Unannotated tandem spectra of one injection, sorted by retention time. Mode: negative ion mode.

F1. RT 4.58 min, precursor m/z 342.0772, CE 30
m/z;relative abundance
142.9869;100.0

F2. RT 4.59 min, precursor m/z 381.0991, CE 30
m/z;relative abundance
260.9544;40.1
320.9683;100.0

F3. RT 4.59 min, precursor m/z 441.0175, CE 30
m/z;relative abundance
201.0247;42.8
216.9997;100.0
323.0929;10.2
381.0939;36.8

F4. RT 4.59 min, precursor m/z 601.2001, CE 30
m/z;relative abundance
113.0204;5.1
129.0187;16.3
425.1231;49.5
556.9780;11.3
601.2087;100.0

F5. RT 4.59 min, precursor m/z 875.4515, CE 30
m/z;relative abundance
559.1896;16.9
577.1972;14.7
653.3790;6.5
815.3702;8.7
815.4291;100.0

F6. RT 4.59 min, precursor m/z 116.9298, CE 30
m/z;relative abundance
59.0156;6.0
99.9256;100.0

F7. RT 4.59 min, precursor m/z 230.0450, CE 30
m/z;relative abundance
46.9964;6.9
59.0164;100.0
88.0041;28.2

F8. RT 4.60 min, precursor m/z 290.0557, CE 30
m/z;relative abundance
46.9963;53.2
98.9756;29.4
130.0874;8.4
148.0461;67.4
175.0075;68.5
226.0418;100.0

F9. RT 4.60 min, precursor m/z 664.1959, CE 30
m/z;relative abundance
61.9882;100.0
141.0162;30.9

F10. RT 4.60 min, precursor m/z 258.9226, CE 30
m/z;relative abundance
59.0136;21.0
96.9594;100.0
159.0198;24.6
196.9522;32.9

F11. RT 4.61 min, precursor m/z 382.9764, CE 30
m/z;relative abundance
159.0112;100.0

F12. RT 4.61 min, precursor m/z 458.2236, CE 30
m/z;relative abundance
59.0135;6.1
217.0045;11.7
414.2367;100.0

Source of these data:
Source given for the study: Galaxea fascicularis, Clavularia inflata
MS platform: ABI Sciex 6600 TripleTOF
Study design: Two symbiotic corals, the stony coral Galaxea fascicularis and the soft coral Clavularia inflata, were exposed to acute heat stress (33 °C for 72 h) or kept at 27 °C. Whole holobiont metabolomes were compared to identify lineage-specific thermal responses.
Material: whole coral holobiont
Time: 72 h
Method: HILIC, negative mode
Treatment: control (27 °C)
Dataset: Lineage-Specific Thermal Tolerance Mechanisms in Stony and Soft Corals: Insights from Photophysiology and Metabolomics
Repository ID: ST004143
